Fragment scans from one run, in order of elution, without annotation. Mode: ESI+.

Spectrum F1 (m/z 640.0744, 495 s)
Product m/z | Rel. Int.
311.295 | 1.000
312.298 | 0.214
133.086 | 0.135
89.062 | 0.088
177.113 | 0.065
569.315 | 0.064
525.289 | 0.050
613.341 | 0.046
144.078 | 0.044
481.260 | 0.036
313.302 | 0.031
437.237 | 0.029
393.209 | 0.026
625.340 | 0.025

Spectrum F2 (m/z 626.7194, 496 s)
Product m/z | Rel. Int.
311.295 | 1.000
626.716 | 0.862
623.031 | 0.267
624.033 | 0.239
312.298 | 0.201
133.087 | 0.157
89.061 | 0.106
625.043 | 0.096
624.713 | 0.085
177.113 | 0.078
309.279 | 0.059
525.290 | 0.059
569.314 | 0.055
481.263 | 0.049

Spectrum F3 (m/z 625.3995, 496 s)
Product m/z | Rel. Int.
622.028 | 1.000
623.031 | 0.256
540.006 | 0.118
311.295 | 0.103
558.016 | 0.045
477.989 | 0.044
475.993 | 0.030
393.970 | 0.029
541.009 | 0.024
455.986 | 0.023
312.298 | 0.022

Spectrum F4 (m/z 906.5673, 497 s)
Product m/z | Rel. Int.
906.565 | 1.000
311.295 | 0.853
312.298 | 0.192
133.087 | 0.151
904.083 | 0.072
177.113 | 0.068
89.061 | 0.066
904.590 | 0.060
569.313 | 0.025
309.280 | 0.023
903.559 | 0.021
657.370 | 0.021
613.342 | 0.019
313.302 | 0.019

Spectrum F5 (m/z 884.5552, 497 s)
Product m/z | Rel. Int.
884.553 | 1.000
311.295 | 0.825
312.298 | 0.202
133.087 | 0.142
89.061 | 0.067
177.113 | 0.060
882.070 | 0.054
882.571 | 0.045
613.339 | 0.025
313.301 | 0.023
525.289 | 0.022
309.279 | 0.022
569.314 | 0.020
881.542 | 0.018

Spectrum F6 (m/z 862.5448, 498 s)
Product m/z | Rel. Int.
862.540 | 1.000
311.295 | 0.841
312.299 | 0.206
133.087 | 0.139
89.061 | 0.069
177.113 | 0.063
860.055 | 0.041
860.559 | 0.035
613.340 | 0.025
313.300 | 0.025
309.279 | 0.022
569.312 | 0.022
481.262 | 0.020
525.286 | 0.019

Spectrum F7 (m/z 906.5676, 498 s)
Product m/z | Rel. Int.
906.566 | 1.000
311.295 | 0.750
312.297 | 0.182
133.087 | 0.138
89.062 | 0.075
904.588 | 0.062
904.084 | 0.061
177.112 | 0.059
309.279 | 0.026
313.304 | 0.020
586.361 | 0.019
613.340 | 0.019
481.266 | 0.018
841.027 | 0.018

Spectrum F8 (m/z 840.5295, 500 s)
Product m/z | Rel. Int.
840.526 | 1.000
311.295 | 0.831
312.298 | 0.198
133.087 | 0.103
89.061 | 0.058
177.112 | 0.053
838.042 | 0.035
313.301 | 0.033
309.278 | 0.030
837.518 | 0.029
838.540 | 0.026
525.288 | 0.022
613.341 | 0.019
569.319 | 0.019

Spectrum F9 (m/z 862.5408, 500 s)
Product m/z | Rel. Int.
862.539 | 1.000
311.295 | 0.804
312.298 | 0.194
133.087 | 0.129
89.061 | 0.074
177.114 | 0.058
860.554 | 0.042
860.053 | 0.041
309.281 | 0.040
859.528 | 0.031
313.302 | 0.028
796.498 | 0.020
796.999 | 0.019
569.315 | 0.019

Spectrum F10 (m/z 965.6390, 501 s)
Product m/z | Rel. Int.
965.640 | 1.000
309.280 | 0.097
310.283 | 0.079
133.087 | 0.020
961.691 | 0.019
962.692 | 0.018
311.288 | 0.013
89.061 | 0.011
177.113 | 0.008
963.684 | 0.007

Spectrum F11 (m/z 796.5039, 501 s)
Product m/z | Rel. Int.
796.501 | 1.000
311.295 | 0.816
312.298 | 0.190
133.087 | 0.111
177.113 | 0.055
89.061 | 0.051
793.495 | 0.037
793.998 | 0.034
313.302 | 0.028
794.505 | 0.022
309.279 | 0.022
525.286 | 0.020
569.315 | 0.019
581.318 | 0.017

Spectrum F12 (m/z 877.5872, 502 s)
Product m/z | Rel. Int.
877.587 | 1.000
309.279 | 0.075
310.282 | 0.065
311.289 | 0.017
133.087 | 0.016
89.061 | 0.009
177.114 | 0.008
873.633 | 0.008
874.633 | 0.008

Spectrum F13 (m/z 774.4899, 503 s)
Product m/z | Rel. Int.
774.486 | 1.000
311.295 | 0.698
312.299 | 0.183
133.087 | 0.129
89.061 | 0.061
177.114 | 0.042
771.985 | 0.035
771.473 | 0.029
184.075 | 0.028
309.280 | 0.026
772.491 | 0.025
313.300 | 0.024
481.260 | 0.023
437.234 | 0.015

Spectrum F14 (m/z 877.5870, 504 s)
Product m/z | Rel. Int.
877.588 | 1.000
309.280 | 0.097
310.283 | 0.079
133.086 | 0.019
311.286 | 0.017
89.061 | 0.010
874.638 | 0.009
873.635 | 0.008
863.589 | 0.008
177.113 | 0.007
875.587 | 0.007

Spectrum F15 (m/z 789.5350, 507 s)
Product m/z | Rel. Int.
789.535 | 1.000
309.280 | 0.072
310.284 | 0.057
184.074 | 0.019
311.286 | 0.014
133.087 | 0.012
89.061 | 0.008

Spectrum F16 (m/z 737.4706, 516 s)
Product m/z | Rel. Int.
737.470 | 1.000
311.296 | 0.534
312.299 | 0.125
133.087 | 0.059
144.078 | 0.036
177.113 | 0.031
89.061 | 0.028
309.281 | 0.027
188.104 | 0.025
184.074 | 0.024
166.093 | 0.023
377.216 | 0.017
313.302 | 0.016
735.493 | 0.016

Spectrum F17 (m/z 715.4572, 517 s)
Product m/z | Rel. Int.
715.457 | 1.000
311.296 | 0.600
312.299 | 0.131
133.087 | 0.053
144.079 | 0.034
177.113 | 0.034
89.061 | 0.032
166.092 | 0.023
313.300 | 0.018
377.215 | 0.017
188.104 | 0.015
712.447 | 0.014
309.278 | 0.013
421.242 | 0.013

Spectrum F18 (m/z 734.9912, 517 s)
Product m/z | Rel. Int.
311.296 | 1.000
731.445 | 0.232
312.300 | 0.221
732.450 | 0.177
133.088 | 0.128
184.074 | 0.084
177.114 | 0.081
89.062 | 0.072
309.280 | 0.055
733.457 | 0.048
144.078 | 0.043
381.300 | 0.038
731.528 | 0.036
313.302 | 0.034

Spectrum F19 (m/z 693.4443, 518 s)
Product m/z | Rel. Int.
693.445 | 1.000
311.296 | 0.556
312.299 | 0.126
133.087 | 0.046
89.062 | 0.033
177.114 | 0.028
144.079 | 0.024
309.280 | 0.023
377.216 | 0.021
166.092 | 0.019
313.302 | 0.017
188.104 | 0.013
421.241 | 0.013

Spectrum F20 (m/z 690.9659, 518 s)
Product m/z | Rel. Int.
311.296 | 1.000
312.299 | 0.225
133.087 | 0.109
89.062 | 0.062
177.114 | 0.051
687.421 | 0.047
144.078 | 0.038
688.425 | 0.034
313.303 | 0.032
166.091 | 0.026
377.216 | 0.023

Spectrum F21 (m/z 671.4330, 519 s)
Product m/z | Rel. Int.
671.430 | 1.000
311.296 | 0.508
312.299 | 0.119
133.087 | 0.041
89.062 | 0.029
144.078 | 0.022
177.113 | 0.021
166.092 | 0.019
313.303 | 0.018
377.215 | 0.015
421.244 | 0.013

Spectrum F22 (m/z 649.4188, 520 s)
Product m/z | Rel. Int.
649.418 | 1.000
311.296 | 0.481
312.300 | 0.107
337.105 | 0.045
133.087 | 0.038
309.280 | 0.032
89.062 | 0.024
177.114 | 0.020
144.078 | 0.020
166.092 | 0.018
377.216 | 0.016
313.303 | 0.014

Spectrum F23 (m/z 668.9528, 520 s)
Product m/z | Rel. Int.
311.296 | 1.000
312.300 | 0.225
133.088 | 0.101
665.439 | 0.082
89.061 | 0.061
177.113 | 0.050
666.443 | 0.050
144.078 | 0.036
166.092 | 0.034
377.216 | 0.027
313.302 | 0.026
357.262 | 0.021

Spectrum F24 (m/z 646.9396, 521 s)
Product m/z | Rel. Int.
311.296 | 1.000
312.299 | 0.209
133.087 | 0.096
89.061 | 0.049
177.113 | 0.048
144.078 | 0.036
337.106 | 0.036
377.216 | 0.023
166.091 | 0.022
313.304 | 0.021

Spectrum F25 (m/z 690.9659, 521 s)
Product m/z | Rel. Int.
311.296 | 1.000
687.421 | 0.277
312.299 | 0.217
688.423 | 0.172
133.087 | 0.135
177.114 | 0.102
89.062 | 0.083
687.496 | 0.081
689.431 | 0.074
309.281 | 0.061
688.504 | 0.059
166.091 | 0.041
144.079 | 0.030
649.415 | 0.026

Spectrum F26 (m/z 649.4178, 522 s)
Product m/z | Rel. Int.
649.418 | 1.000
311.296 | 0.463
312.299 | 0.109
337.107 | 0.093
133.087 | 0.032
144.079 | 0.026
309.281 | 0.024
177.113 | 0.020
338.110 | 0.019
89.062 | 0.019
166.092 | 0.017
377.217 | 0.016
313.304 | 0.011

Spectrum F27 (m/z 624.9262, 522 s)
Product m/z | Rel. Int.
622.031 | 1.000
311.296 | 0.236
623.035 | 0.168
540.008 | 0.098
312.299 | 0.057
477.991 | 0.037
558.019 | 0.034

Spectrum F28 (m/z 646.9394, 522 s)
Product m/z | Rel. Int.
311.296 | 1.000
312.299 | 0.223
337.106 | 0.112
133.087 | 0.106
89.061 | 0.054
177.114 | 0.040
144.078 | 0.037
313.303 | 0.028
377.216 | 0.025
643.482 | 0.025
166.092 | 0.022
643.397 | 0.021
644.401 | 0.021

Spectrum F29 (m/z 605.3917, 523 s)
Product m/z | Rel. Int.
605.391 | 1.000
311.296 | 0.470
312.300 | 0.109
309.281 | 0.074
133.088 | 0.033
89.061 | 0.025
177.113 | 0.016
310.284 | 0.013
377.216 | 0.013
313.302 | 0.012
144.078 | 0.012
166.091 | 0.011

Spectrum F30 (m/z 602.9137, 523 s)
Product m/z | Rel. Int.
311.296 | 1.000
312.300 | 0.211
133.087 | 0.078
89.061 | 0.048
177.114 | 0.045
144.079 | 0.023
313.302 | 0.022
377.215 | 0.021

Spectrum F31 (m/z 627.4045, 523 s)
Product m/z | Rel. Int.
627.405 | 1.000
311.296 | 0.444
312.300 | 0.096
624.037 | 0.083
133.088 | 0.041
89.062 | 0.024
144.077 | 0.023
625.041 | 0.019
313.302 | 0.017
177.113 | 0.015
166.091 | 0.013
377.216 | 0.012
421.241 | 0.009

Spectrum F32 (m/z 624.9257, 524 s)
Product m/z | Rel. Int.
622.031 | 1.000
623.035 | 0.174
540.008 | 0.102
311.296 | 0.070
477.992 | 0.039
558.018 | 0.038
475.996 | 0.022

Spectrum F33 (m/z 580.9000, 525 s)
Product m/z | Rel. Int.
311.296 | 1.000
312.299 | 0.226
133.088 | 0.078
177.114 | 0.049
89.061 | 0.043
144.078 | 0.024
377.216 | 0.023
313.303 | 0.022
166.091 | 0.021

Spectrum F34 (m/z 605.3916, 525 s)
Product m/z | Rel. Int.
605.391 | 1.000
311.296 | 0.429
312.300 | 0.109
309.282 | 0.062
133.087 | 0.034
89.062 | 0.023
144.079 | 0.015
177.113 | 0.015
377.219 | 0.013
313.307 | 0.011
310.281 | 0.011
333.191 | 0.010
603.384 | 0.010
421.243 | 0.010

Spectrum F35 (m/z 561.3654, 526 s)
Product m/z | Rel. Int.
561.365 | 1.000
311.296 | 0.501
309.281 | 0.263
312.300 | 0.131
89.062 | 0.033
133.088 | 0.030
310.284 | 0.029
377.216 | 0.018
177.113 | 0.015
313.303 | 0.015
144.079 | 0.011
85.104 | 0.011

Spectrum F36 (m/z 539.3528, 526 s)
Product m/z | Rel. Int.
539.352 | 1.000
311.297 | 0.583
312.300 | 0.138
133.087 | 0.031
89.062 | 0.024
177.112 | 0.015
311.237 | 0.014
313.301 | 0.013

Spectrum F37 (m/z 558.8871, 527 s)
Product m/z | Rel. Int.
311.297 | 1.000
312.300 | 0.227
133.087 | 0.056
89.061 | 0.055
309.282 | 0.040
177.114 | 0.036
313.306 | 0.026
556.432 | 0.026
421.243 | 0.025
144.078 | 0.024
555.422 | 0.023

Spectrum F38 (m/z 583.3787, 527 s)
Product m/z | Rel. Int.
299.141 | 1.000
583.378 | 0.755
311.297 | 0.301
300.145 | 0.171
312.301 | 0.078
286.133 | 0.037
133.087 | 0.028

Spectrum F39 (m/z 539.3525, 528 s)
Product m/z | Rel. Int.
539.352 | 1.000
311.297 | 0.587
312.301 | 0.133
133.088 | 0.020
89.062 | 0.017
144.078 | 0.016
313.303 | 0.016
177.113 | 0.015
95.086 | 0.015
537.377 | 0.013
109.102 | 0.013
311.243 | 0.012

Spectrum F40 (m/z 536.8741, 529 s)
Product m/z | Rel. Int.
311.297 | 1.000
312.300 | 0.205
89.062 | 0.043
377.212 | 0.037
177.115 | 0.035
311.242 | 0.032
133.086 | 0.031
534.382 | 0.030
144.076 | 0.028
166.092 | 0.023
188.104 | 0.023
525.297 | 0.022

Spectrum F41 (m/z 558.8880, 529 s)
Product m/z | Rel. Int.
311.297 | 1.000
312.298 | 0.282
556.432 | 0.280
555.422 | 0.274
309.279 | 0.181
557.370 | 0.067
125.005 | 0.065
144.079 | 0.065
542.433 | 0.047

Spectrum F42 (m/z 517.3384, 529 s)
Product m/z | Rel. Int.
517.339 | 1.000
311.297 | 0.579
312.300 | 0.126
309.280 | 0.099
515.374 | 0.075
89.063 | 0.030
133.088 | 0.026
310.289 | 0.024
95.088 | 0.021
140.072 | 0.017
176.096 | 0.016
475.312 | 0.016

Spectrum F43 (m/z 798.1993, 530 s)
Product m/z | Rel. Int.
309.281 | 1.000
310.284 | 0.219
184.075 | 0.084
133.088 | 0.081
89.061 | 0.052
177.113 | 0.042
265.255 | 0.035
311.288 | 0.035
657.371 | 0.025
613.344 | 0.022
109.103 | 0.022
121.103 | 0.022
135.119 | 0.022
144.080 | 0.021

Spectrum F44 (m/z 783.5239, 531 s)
Product m/z | Rel. Int.
309.281 | 1.000
310.284 | 0.198
133.087 | 0.078
184.074 | 0.072
89.062 | 0.058
177.113 | 0.044
265.254 | 0.035
311.291 | 0.029
613.344 | 0.022
95.087 | 0.021

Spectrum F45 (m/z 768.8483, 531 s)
Product m/z | Rel. Int.
309.281 | 1.000
310.284 | 0.205
133.087 | 0.075
89.062 | 0.050
265.254 | 0.045
177.115 | 0.042
311.288 | 0.031
569.318 | 0.025

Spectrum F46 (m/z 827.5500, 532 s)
Product m/z | Rel. Int.
309.281 | 1.000
133.088 | 0.267
310.284 | 0.206
89.062 | 0.140
177.114 | 0.083
195.123 | 0.062
311.295 | 0.059
239.151 | 0.047
329.234 | 0.043
283.177 | 0.043
307.221 | 0.043
151.098 | 0.038
325.276 | 0.038
265.255 | 0.032

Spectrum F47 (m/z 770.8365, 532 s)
Product m/z | Rel. Int.
309.281 | 1.000
770.833 | 0.453
310.284 | 0.245
133.088 | 0.086
89.062 | 0.052
177.114 | 0.042
265.254 | 0.040
767.509 | 0.033
311.288 | 0.031
701.393 | 0.025
247.244 | 0.025
569.315 | 0.025
144.079 | 0.024
768.504 | 0.023

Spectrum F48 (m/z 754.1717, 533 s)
Product m/z | Rel. Int.
309.280 | 1.000
310.283 | 0.208
133.088 | 0.083
89.062 | 0.050
265.255 | 0.042
177.114 | 0.034
525.291 | 0.028
311.289 | 0.027
95.088 | 0.024
613.340 | 0.022
569.313 | 0.020

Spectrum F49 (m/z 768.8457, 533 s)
Product m/z | Rel. Int.
309.281 | 1.000
310.284 | 0.231
133.088 | 0.116
177.114 | 0.061
89.061 | 0.052
585.493 | 0.047
311.292 | 0.046
265.255 | 0.039
766.987 | 0.033
766.491 | 0.024
166.092 | 0.023
459.326 | 0.021

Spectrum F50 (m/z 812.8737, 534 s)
Product m/z | Rel. Int.
309.280 | 1.000
310.284 | 0.227
133.087 | 0.224
89.062 | 0.177
311.294 | 0.116
810.518 | 0.105
811.021 | 0.092
177.114 | 0.092
184.076 | 0.090
325.275 | 0.072
195.124 | 0.063
307.220 | 0.061
239.151 | 0.060
329.231 | 0.047

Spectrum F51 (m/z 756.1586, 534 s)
Product m/z | Rel. Int.
309.280 | 1.000
756.157 | 0.496
310.284 | 0.265
753.493 | 0.097
133.088 | 0.083
184.075 | 0.074
754.496 | 0.056
89.062 | 0.050
265.254 | 0.045
177.114 | 0.040
311.286 | 0.032
95.087 | 0.031
393.214 | 0.024
613.343 | 0.024

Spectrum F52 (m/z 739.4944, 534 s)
Product m/z | Rel. Int.
309.280 | 1.000
310.284 | 0.227
133.087 | 0.082
89.062 | 0.051
265.255 | 0.046
311.292 | 0.044
177.114 | 0.030
95.087 | 0.026
247.242 | 0.026
613.344 | 0.024
569.315 | 0.022
144.079 | 0.021
135.117 | 0.021
121.102 | 0.020

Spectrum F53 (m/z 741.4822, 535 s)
Product m/z | Rel. Int.
309.280 | 1.000
741.481 | 0.548
310.283 | 0.260
311.294 | 0.150
133.087 | 0.086
89.061 | 0.057
260.238 | 0.044
177.112 | 0.036
265.254 | 0.033
95.088 | 0.033
560.507 | 0.028
481.265 | 0.024
613.347 | 0.023
83.089 | 0.023

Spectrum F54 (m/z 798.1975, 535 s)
Product m/z | Rel. Int.
309.280 | 1.000
310.283 | 0.241
133.087 | 0.220
89.062 | 0.130
177.113 | 0.085
325.275 | 0.084
239.149 | 0.082
195.125 | 0.067
184.076 | 0.066
307.220 | 0.051
329.231 | 0.048
283.175 | 0.039
265.252 | 0.037
151.098 | 0.035

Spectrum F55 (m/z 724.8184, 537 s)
Product m/z | Rel. Int.
309.280 | 1.000
310.284 | 0.257
311.295 | 0.164
133.087 | 0.132
89.062 | 0.103
265.255 | 0.087
722.465 | 0.054
177.113 | 0.049
121.103 | 0.036
722.963 | 0.035
95.087 | 0.034
569.319 | 0.031
613.340 | 0.029
721.472 | 0.026

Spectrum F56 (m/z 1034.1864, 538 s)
Product m/z | Rel. Int.
309.280 | 1.000
1034.184 | 0.919
310.284 | 0.235
133.087 | 0.087
1031.705 | 0.078
1031.204 | 0.058
1032.206 | 0.055
327.292 | 0.046
265.254 | 0.045
89.061 | 0.043
177.114 | 0.040
311.287 | 0.031
353.305 | 0.023

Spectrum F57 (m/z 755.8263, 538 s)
Product m/z | Rel. Int.
755.823 | 1.000
309.280 | 0.872
133.087 | 0.203
310.284 | 0.193
89.062 | 0.130
753.490 | 0.130
184.075 | 0.098
307.221 | 0.084
285.208 | 0.077
239.150 | 0.058
177.114 | 0.055
325.275 | 0.051
329.232 | 0.050
195.123 | 0.049

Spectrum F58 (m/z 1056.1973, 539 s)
Product m/z | Rel. Int.
309.280 | 1.000
1056.196 | 0.780
310.284 | 0.232
133.087 | 0.081
1053.717 | 0.067
177.113 | 0.055
89.062 | 0.048
1054.219 | 0.046
1053.217 | 0.044
265.254 | 0.042
327.291 | 0.038
311.287 | 0.037
353.307 | 0.026
325.274 | 0.024

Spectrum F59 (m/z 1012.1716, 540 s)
Product m/z | Rel. Int.
309.280 | 1.000
1012.171 | 0.897
310.284 | 0.237
133.087 | 0.075
1009.691 | 0.072
1009.187 | 0.052
1010.192 | 0.043
327.291 | 0.037
265.253 | 0.036
89.061 | 0.035
177.114 | 0.034
311.286 | 0.028
353.305 | 0.023
335.295 | 0.020

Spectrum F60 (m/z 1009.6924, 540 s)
Product m/z | Rel. Int.
309.280 | 1.000
310.284 | 0.199
133.087 | 0.099
1009.690 | 0.066
177.113 | 0.049
327.292 | 0.039
89.062 | 0.039
265.253 | 0.032
311.286 | 0.029
353.307 | 0.024

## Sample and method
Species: Homo sapiens
Mass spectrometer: maXis
Preparation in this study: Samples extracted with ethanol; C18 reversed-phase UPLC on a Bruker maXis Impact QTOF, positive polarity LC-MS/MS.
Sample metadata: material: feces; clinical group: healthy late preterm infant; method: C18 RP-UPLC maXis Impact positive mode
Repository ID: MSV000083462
